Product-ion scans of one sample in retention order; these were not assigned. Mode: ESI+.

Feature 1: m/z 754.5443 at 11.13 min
83.0515 (6), 119.0869 (4), 145.0989 (5), 160.0512 (4), 161.1360 (6), 177.0901 (7), 197.1371 (4), 211.1458 (6), 217.1199 (7), 250.1631 (5), 259.0970 (5), 259.2214 (4), 306.2780 (6), 307.2878 (11), 311.1128 (5), 318.2434 (20), 319.2513 (9), 337.1643 (4), 339.2898 (4), 467.3698 (7), 468.3790 (7), 475.2739 (5), 495.2575 (6), 497.2658 (70), 498.2679 (34), 507.3981 (6), 611.4753 (7), 734.4188 (5), 734.5530 (5), 751.2316 (5), 751.3337 (4), 751.4500 (8), 751.5074 (4), 752.5103 (4), 752.5402 (4), 754.5477 (100)

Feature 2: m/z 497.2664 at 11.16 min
112.1191 (2), 121.0264 (2), 123.0399 (6), 167.0691 (3), 208.1105 (5), 209.1533 (2), 212.1011 (2), 220.1127 (3), 222.1084 (2), 229.1421 (3), 234.1271 (5), 235.1354 (3), 236.1434 (2), 242.0910 (2), 250.1579 (14), 251.1675 (6), 252.0963 (2), 257.0834 (3), 262.1572 (3), 267.0970 (10), 295.1598 (2), 311.1606 (2), 327.1518 (3), 335.1275 (8), 336.1228 (3), 413.3989 (3), 427.1893 (2), 476.2646 (2), 481.3895 (2), 484.6970 (2), 494.3899 (3), 494.5276 (2), 495.2109 (5), 495.3154 (3), 495.3474 (2), 497.2657 (100)

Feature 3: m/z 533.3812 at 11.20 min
95.0848 (4), 119.0868 (3), 121.0997 (3), 132.0891 (3), 137.0544 (2), 149.1355 (2), 183.1019 (2), 189.1649 (2), 191.0675 (2), 195.1015 (3), 201.0530 (2), 212.0025 (2), 217.1613 (3), 223.0685 (3), 229.1537 (3), 243.0677 (3), 245.1888 (2), 251.1238 (4), 252.0905 (3), 253.1926 (4), 255.1327 (3), 255.1585 (3), 273.0739 (5), 282.2724 (3), 294.2095 (3), 297.9148 (3), 313.1461 (4), 322.1785 (3), 340.2905 (2), 363.0966 (3), 397.1988 (4), 405.2511 (3), 462.1862 (3), 493.1891 (3), 531.3939 (8), 533.3824 (100)

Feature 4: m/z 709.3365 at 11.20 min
81.0680 (10), 107.0831 (8), 225.0907 (8), 253.1210 (8), 259.0984 (17), 269.0738 (8), 279.1782 (7), 281.0746 (16), 281.1176 (6), 297.1133 (33), 311.1251 (8), 312.1348 (10), 313.1447 (29), 314.1447 (11), 315.1546 (8), 327.1660 (11), 328.1297 (7), 339.1539 (15), 351.1571 (14), 365.1802 (22), 366.1759 (8), 379.1863 (18), 380.1970 (47), 381.2065 (40), 395.3700 (7), 473.0067 (7), 587.4573 (10), 587.4931 (8), 641.2703 (13), 642.2707 (16), 705.5571 (8), 706.4981 (13), 707.3591 (14), 707.4403 (8), 707.5030 (25), 709.3308 (100)

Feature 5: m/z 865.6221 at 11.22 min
143.0241 (1), 165.1262 (1), 183.1242 (1), 201.1285 (1), 217.1175 (2), 250.1571 (1), 252.1825 (1), 256.2639 (1), 257.0777 (1), 291.1310 (1), 293.0962 (1), 307.1103 (1), 313.1433 (1), 327.1543 (1), 393.3660 (1), 415.2403 (1), 425.2214 (1), 443.2529 (1), 463.2461 (1), 482.0843 (1), 483.1972 (1), 532.3354 (1), 547.3318 (1), 557.3795 (1), 560.1289 (1), 641.5172 (2), 642.5133 (1), 703.5569 (1), 832.6772 (1), 861.5499 (1), 861.5881 (1), 862.5835 (2), 862.7156 (1), 863.4821 (1), 863.5603 (3), 865.6243 (100)

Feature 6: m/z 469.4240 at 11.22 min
85.0996 (23), 95.0473 (7), 97.0616 (10), 97.1002 (15), 113.1347 (11), 119.0880 (11), 126.0530 (8), 136.1182 (7), 140.0620 (8), 153.0915 (8), 153.1203 (11), 155.0861 (9), 161.0561 (11), 171.1366 (18), 179.0982 (9), 185.1347 (8), 187.0390 (18), 207.1746 (8), 234.0941 (10), 236.8743 (9), 273.2120 (9), 305.2076 (8), 311.1480 (8), 318.2607 (10), 325.1165 (9), 331.2342 (8), 335.8640 (9), 355.1260 (10), 378.3738 (8), 427.3576 (8), 444.1190 (11), 466.3807 (37), 466.8364 (14), 467.3186 (16), 467.3782 (21), 469.4184 (100)

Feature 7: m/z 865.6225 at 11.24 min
119.0839 (5), 149.1341 (4), 161.1318 (4), 169.0120 (3), 179.1031 (3), 195.1098 (4), 217.0735 (3), 217.1164 (3), 229.1516 (3), 231.0842 (3), 235.1394 (3), 250.1572 (3), 261.1949 (3), 283.2463 (3), 307.1839 (3), 341.0727 (4), 380.6881 (3), 381.2962 (3), 383.2530 (4), 386.2216 (4), 391.1751 (3), 443.2314 (3), 445.2056 (4), 446.2281 (3), 447.1385 (3), 465.3670 (4), 529.3206 (3), 561.2758 (5), 586.7131 (3), 641.5090 (11), 642.5123 (3), 829.4793 (3), 861.5578 (4), 862.6122 (6), 863.4548 (3), 865.6253 (100)

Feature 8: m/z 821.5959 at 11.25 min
127.0436 (1), 161.1015 (1), 176.0453 (1), 177.1114 (1), 181.0886 (1), 215.0771 (1), 230.0907 (1), 234.1232 (2), 235.1361 (1), 267.1598 (1), 324.1386 (1), 325.1271 (1), 327.1686 (1), 335.1205 (1), 335.1665 (1), 349.1311 (1), 361.2102 (1), 363.2870 (1), 393.2948 (1), 399.2541 (1), 415.0282 (1), 427.3506 (2), 496.3348 (1), 497.2657 (11), 498.2625 (1), 499.2762 (1), 581.3205 (1), 663.4718 (1), 817.5339 (2), 818.3837 (1), 818.5406 (3), 819.3742 (1), 819.4330 (1), 819.4791 (1), 819.5361 (1), 821.5967 (100)

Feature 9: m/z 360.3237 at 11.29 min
93.0694 (8), 114.9803 (3), 115.0770 (6), 123.0393 (5), 125.0940 (7), 133.1021 (8), 145.0486 (6), 158.9600 (5), 171.9665 (5), 183.0642 (5), 185.0561 (6), 185.1286 (6), 193.0090 (7), 214.9563 (7), 219.0835 (8), 233.0435 (6), 241.0481 (8), 243.0613 (7), 259.1606 (6), 260.1585 (3), 273.9846 (5), 274.1571 (3), 275.0392 (5), 276.9856 (7), 278.0685 (5), 281.2889 (6), 289.9456 (4), 303.1673 (3), 358.1646 (3), 358.2625 (9), 358.8110 (10), 360.3271 (100)

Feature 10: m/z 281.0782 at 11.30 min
81.0681 (9), 85.0637 (13), 97.1004 (16), 98.9871 (6), 111.0787 (12), 139.1083 (13), 147.0458 (12), 149.1327 (8), 153.0118 (14), 184.1681 (4), 213.9618 (11), 217.8833 (12), 219.1298 (8), 223.0883 (11), 233.1184 (11), 239.2304 (10), 240.2669 (7), 245.2287 (11), 247.2398 (8), 251.9100 (9), 252.7792 (10), 265.2389 (14), 268.0804 (14), 279.1151 (9), 281.0798 (100)

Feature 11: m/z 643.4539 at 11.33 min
97.1006 (2), 99.0448 (3), 129.0677 (2), 163.0795 (2), 193.1274 (2), 209.1095 (2), 211.0119 (2), 229.0886 (3), 241.1077 (2), 271.0378 (2), 313.2682 (4), 323.1395 (2), 333.2036 (21), 341.1318 (2), 349.2288 (2), 353.2781 (2), 363.2317 (2), 365.2420 (3), 381.2109 (2), 389.2208 (2), 413.2639 (3), 477.3968 (2), 506.4025 (2), 517.3849 (2), 533.3962 (2), 602.4584 (2), 622.5103 (2), 626.4368 (3), 640.3930 (6), 640.6206 (2), 641.3136 (3), 641.3672 (4), 641.4048 (7), 641.4703 (2), 641.5450 (4), 643.4557 (100)

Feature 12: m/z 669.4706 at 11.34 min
125.0551 (3), 133.0859 (4), 153.1286 (2), 169.2091 (2), 177.1109 (2), 181.0671 (2), 192.0877 (2), 233.1084 (1), 243.1307 (2), 243.1672 (2), 257.0789 (2), 309.1952 (2), 313.1478 (2), 319.2215 (2), 331.1857 (2), 333.2017 (17), 334.2079 (6), 337.2751 (4), 338.2813 (3), 345.2391 (17), 346.2435 (3), 349.1177 (3), 350.1429 (2), 357.2126 (1), 381.2113 (2), 389.2258 (7), 390.2299 (3), 391.0710 (1), 442.9989 (2), 650.4806 (2), 666.4697 (4), 666.5394 (4), 667.3430 (2), 667.3950 (2), 667.4528 (11), 669.4704 (100)

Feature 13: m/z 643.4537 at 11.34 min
81.0684 (2), 95.0853 (2), 109.0637 (1), 115.0838 (5), 123.0398 (1), 157.1022 (2), 161.1330 (1), 175.0746 (1), 243.1018 (2), 245.1852 (1), 255.1230 (1), 261.1493 (2), 271.1418 (2), 273.1794 (2), 291.1922 (2), 299.1218 (1), 311.2583 (4), 333.2043 (18), 334.2121 (2), 335.2111 (1), 337.2708 (2), 345.2368 (1), 365.3282 (1), 372.0499 (2), 389.2236 (5), 390.2272 (1), 401.1186 (1), 517.3920 (2), 517.4177 (1), 611.4517 (2), 640.3965 (2), 641.3369 (2), 641.4386 (3), 641.4885 (2), 641.5303 (1), 643.4565 (100)

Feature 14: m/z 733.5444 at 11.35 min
115.0754 (3), 117.0556 (3), 121.0992 (5), 167.0710 (4), 189.0499 (5), 200.1043 (4), 217.1145 (3), 231.0625 (5), 233.1217 (3), 252.1814 (4), 257.0425 (7), 257.0776 (7), 259.0923 (4), 283.1013 (3), 304.2608 (19), 305.2688 (4), 306.2776 (13), 313.1501 (4), 334.1168 (5), 335.2588 (5), 337.2727 (5), 379.1916 (4), 381.1996 (5), 465.3817 (3), 473.3219 (4), 492.7019 (3), 495.3015 (4), 570.4273 (3), 570.5131 (3), 663.2434 (4), 669.3044 (5), 730.5659 (4), 731.3818 (6), 731.4712 (5), 731.5109 (7), 733.5438 (100)

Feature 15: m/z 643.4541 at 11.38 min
89.0578 (6), 123.0837 (4), 129.0668 (2), 131.0808 (4), 147.1179 (2), 159.0763 (4), 159.1216 (4), 161.1340 (2), 193.0891 (5), 201.1632 (3), 209.0795 (4), 213.0540 (3), 213.1593 (3), 229.0922 (3), 234.1613 (3), 243.0712 (3), 245.1512 (3), 257.1902 (3), 259.0971 (4), 275.1694 (4), 325.2003 (3), 331.1860 (11), 332.1952 (3), 333.2067 (12), 349.2361 (3), 387.2225 (3), 389.2268 (7), 585.4102 (4), 629.4794 (4), 640.3773 (3), 640.4909 (3), 640.5549 (4), 641.3749 (6), 641.4421 (5), 641.5403 (3), 643.4523 (100)

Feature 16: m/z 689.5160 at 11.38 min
95.0829 (3), 134.0577 (4), 145.1015 (4), 171.1164 (3), 207.1146 (3), 209.1303 (4), 215.0689 (3), 229.0820 (3), 229.2064 (3), 243.0930 (3), 245.0761 (3), 252.2962 (3), 259.1007 (7), 281.0753 (3), 313.1420 (4), 319.2379 (3), 325.1368 (3), 333.2100 (3), 337.2681 (4), 339.2901 (3), 349.1971 (6), 351.2083 (3), 376.2208 (3), 379.4341 (3), 403.1915 (5), 407.2467 (5), 554.1867 (3), 567.2036 (4), 575.4204 (3), 623.2619 (10), 654.4905 (3), 685.4694 (4), 686.4615 (11), 687.4791 (24), 687.5392 (5), 689.5156 (100)

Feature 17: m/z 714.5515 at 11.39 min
95.0866 (2), 121.1020 (2), 233.2287 (3), 245.2270 (5), 250.2526 (12), 262.2527 (100), 263.2559 (21), 264.2559 (4), 272.2570 (4), 280.2634 (15), 313.1446 (2), 504.4810 (5), 516.4780 (23), 517.4798 (8), 518.4910 (6), 534.4880 (56), 535.4896 (27), 536.5009 (10), 537.5001 (3), 552.5007 (2), 554.5151 (25), 555.5153 (8), 587.4698 (4), 588.4691 (2), 629.2200 (2), 630.2094 (3), 644.2372 (8), 645.2395 (6), 696.5427 (59), 697.5433 (27), 698.5472 (8), 711.4708 (4)

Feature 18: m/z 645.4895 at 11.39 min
137.0942 (1), 161.0950 (2), 197.0799 (1), 202.0524 (1), 217.1152 (1), 218.2036 (1), 229.0851 (1), 239.0692 (1), 274.1695 (1), 277.2117 (1), 284.1679 (1), 313.2840 (1), 325.1748 (1), 326.1024 (1), 327.1572 (1), 331.1894 (1), 333.1996 (2), 335.2683 (1), 337.2680 (1), 348.0892 (1), 351.1883 (1), 359.1729 (1), 367.2589 (1), 373.2541 (1), 387.2144 (1), 389.2313 (1), 481.2677 (1), 543.2932 (1), 609.2816 (1), 611.4661 (1), 625.4866 (1), 629.4759 (1), 642.0558 (1), 643.3321 (1), 643.4498 (15), 645.4897 (100)

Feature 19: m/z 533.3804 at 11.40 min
109.1044 (3), 113.0572 (5), 133.1362 (2), 146.9483 (3), 167.1239 (3), 175.0967 (3), 221.1129 (12), 222.1231 (3), 259.0948 (4), 261.2143 (3), 262.2568 (3), 267.0690 (3), 268.7812 (2), 276.1017 (5), 277.1360 (5), 278.1440 (3), 282.2699 (4), 282.3142 (2), 288.1727 (3), 291.0940 (3), 293.1028 (3), 303.1634 (4), 304.2651 (3), 384.0715 (3), 409.1166 (3), 417.6784 (4), 429.1152 (3), 432.0670 (3), 440.3626 (3), 495.3527 (3), 504.4848 (3), 531.3268 (5), 531.3918 (18), 531.4474 (3), 531.8367 (3), 533.3823 (100)

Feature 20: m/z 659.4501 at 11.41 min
123.0411 (3), 123.0787 (4), 133.0998 (6), 164.0816 (3), 209.0777 (3), 209.1149 (4), 215.1479 (3), 229.0798 (3), 237.1664 (3), 250.1614 (3), 257.2446 (3), 259.0985 (5), 313.2728 (5), 314.1493 (3), 315.1927 (3), 331.1788 (3), 334.1180 (8), 335.1265 (5), 347.1808 (23), 349.2004 (9), 350.2076 (3), 352.2245 (3), 390.2433 (3), 403.2049 (15), 404.1949 (3), 405.2242 (5), 406.2270 (3), 429.3695 (3), 436.3341 (3), 451.3195 (3), 523.2059 (3), 573.4163 (4), 627.4674 (4), 656.9583 (3), 657.4337 (19), 659.4493 (100)

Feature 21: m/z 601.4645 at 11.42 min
81.0309 (1), 83.0476 (1), 95.0853 (2), 107.0865 (2), 123.0379 (1), 145.0991 (2), 147.0438 (4), 148.0486 (1), 213.0497 (1), 217.1184 (1), 227.1228 (1), 227.1830 (1), 229.1958 (1), 243.1747 (1), 257.2314 (1), 273.1850 (2), 273.2185 (1), 277.1746 (1), 301.2147 (3), 321.2625 (1), 324.1191 (1), 345.2452 (1), 363.2796 (1), 381.2125 (1), 382.2054 (1), 463.3846 (1), 467.3849 (1), 521.4043 (1), 539.3940 (1), 581.4249 (1), 587.4367 (1), 598.4481 (7), 599.1327 (1), 599.3062 (1), 599.4565 (7), 601.4650 (100)

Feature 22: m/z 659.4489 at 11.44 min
95.0808 (3), 109.0995 (3), 131.0835 (3), 144.0997 (2), 155.0645 (3), 161.1323 (4), 223.0903 (3), 229.0811 (3), 235.1721 (3), 250.1535 (3), 257.2191 (3), 279.1117 (4), 288.0701 (3), 305.1437 (3), 313.2744 (8), 324.1223 (6), 327.3027 (3), 331.1877 (4), 335.1127 (3), 345.1644 (4), 347.1785 (14), 349.2004 (20), 351.2151 (4), 403.2077 (9), 404.1851 (3), 404.2174 (5), 405.2214 (6), 405.2596 (3), 429.3745 (11), 430.3838 (4), 573.4041 (3), 645.4777 (3), 656.3756 (3), 657.4302 (14), 657.4727 (10), 659.4476 (100)

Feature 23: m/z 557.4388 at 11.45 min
91.0537 (1), 123.0381 (1), 205.8243 (1), 215.0716 (1), 221.0927 (1), 229.0870 (1), 239.0821 (1), 255.1605 (1), 257.0773 (1), 271.1013 (1), 275.1663 (1), 277.1243 (1), 291.2096 (1), 299.0677 (1), 300.1247 (1), 327.1609 (1), 343.0114 (1), 355.0693 (1), 364.2306 (1), 369.1857 (1), 371.1006 (1), 378.2694 (1), 396.2516 (1), 430.3708 (1), 442.2121 (1), 495.2820 (1), 517.2269 (1), 521.3939 (1), 543.4130 (1), 554.2662 (1), 554.4204 (1), 555.2063 (1), 555.2682 (1), 555.3016 (1), 555.5020 (1), 557.4393 (100)

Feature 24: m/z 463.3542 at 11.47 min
98.9809 (2), 123.0434 (3), 127.0950 (3), 139.0357 (2), 141.1660 (3), 159.1167 (3), 179.0720 (3), 209.0237 (3), 213.1101 (3), 229.0786 (2), 230.0982 (5), 233.9215 (2), 241.0832 (4), 242.0901 (6), 258.0840 (2), 263.0499 (3), 275.1608 (3), 284.3039 (3), 293.1339 (4), 299.1481 (2), 311.1308 (3), 323.1363 (3), 361.2881 (4), 364.2626 (3), 401.3326 (3), 403.2349 (4), 409.8108 (2), 423.3209 (5), 429.3778 (2), 443.4077 (3), 460.2904 (3), 461.1864 (3), 461.2371 (2), 461.3185 (3), 461.3713 (4), 463.3564 (100)

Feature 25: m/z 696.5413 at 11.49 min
95.0845 (3), 96.0810 (3), 99.0818 (3), 119.0840 (3), 122.0995 (3), 123.0420 (5), 133.1026 (6), 135.1192 (4), 211.0997 (4), 215.0351 (3), 215.1306 (3), 233.2243 (6), 245.2256 (8), 250.2536 (19), 252.1787 (3), 262.2077 (4), 262.2521 (100), 263.2561 (30), 264.2609 (6), 269.0836 (3), 280.2596 (8), 281.2636 (4), 313.1395 (5), 319.2649 (3), 371.1622 (3), 460.2198 (3), 504.4720 (9), 516.4770 (16), 517.4830 (12), 518.4893 (4), 519.5063 (4), 534.4836 (3), 535.4957 (4), 693.4921 (5), 694.4714 (4), 696.5434 (59)

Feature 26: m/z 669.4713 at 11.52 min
109.1009 (1), 313.1417 (1), 333.2039 (9), 334.2057 (2), 335.2011 (1), 337.2736 (2), 338.2777 (1), 345.2398 (2), 349.1372 (1), 389.2298 (6), 390.2343 (1), 611.4385 (1), 667.4556 (1), 669.4713 (100)

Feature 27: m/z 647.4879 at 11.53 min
95.0838 (4), 119.0836 (4), 133.0984 (5), 151.1079 (4), 160.0815 (3), 183.0783 (4), 201.0493 (5), 215.0339 (4), 229.0874 (5), 230.0934 (4), 233.1960 (4), 235.1337 (4), 257.0810 (14), 257.1905 (5), 265.0800 (4), 313.1453 (32), 314.1488 (8), 329.1635 (4), 333.2042 (21), 337.2690 (17), 338.2760 (14), 339.2799 (5), 340.1124 (4), 389.2293 (12), 413.3221 (4), 547.4348 (5), 571.4356 (4), 572.4474 (4), 611.4577 (9), 612.4628 (7), 615.4860 (4), 626.4445 (4), 627.4701 (4), 644.4499 (8), 645.3736 (6), 645.4728 (100)

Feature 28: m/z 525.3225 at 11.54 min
81.0665 (1), 104.0693 (1), 109.0995 (1), 142.9378 (1), 151.1130 (1), 155.0869 (1), 180.0852 (1), 191.1791 (1), 193.0862 (1), 197.0817 (1), 199.1327 (1), 203.0684 (1), 223.0977 (1), 237.0954 (1), 245.0793 (1), 258.0937 (1), 259.1006 (1), 260.1045 (1), 265.0815 (1), 267.0967 (1), 274.0757 (1), 308.0240 (1), 335.1253 (1), 341.2069 (1), 373.2183 (1), 445.3632 (1), 463.3651 (1), 496.6947 (1), 505.1303 (1), 509.3257 (1), 522.4158 (1), 522.5939 (1), 522.9635 (1), 523.2490 (1), 523.3068 (1), 525.3224 (100)

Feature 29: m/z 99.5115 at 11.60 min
78.9984 (30), 88.0039 (100), 89.0007 (41), 97.0075 (22)

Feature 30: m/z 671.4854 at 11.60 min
81.0687 (4), 101.0690 (3), 123.1145 (3), 175.1481 (2), 197.0767 (3), 211.0942 (3), 227.0687 (5), 244.1567 (3), 245.0993 (3), 270.1933 (3), 271.1696 (2), 284.2006 (3), 287.0760 (3), 297.1086 (3), 309.2184 (3), 324.1051 (3), 333.2030 (12), 335.2200 (8), 336.2108 (3), 337.2696 (4), 345.2345 (9), 346.2509 (4), 349.1444 (14), 389.2289 (3), 391.2571 (5), 459.3003 (3), 543.4088 (4), 575.3834 (3), 586.2088 (3), 622.4894 (4), 668.3280 (4), 668.4484 (9), 669.3621 (7), 669.4732 (36), 669.5542 (3), 671.4863 (100)

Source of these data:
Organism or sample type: Citrus sinensis
MS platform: maXis 4G
Preparation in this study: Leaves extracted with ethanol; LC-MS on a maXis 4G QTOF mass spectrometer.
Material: leaf
Method: maXis 4G LC-MS
Extract: ethanol
Study: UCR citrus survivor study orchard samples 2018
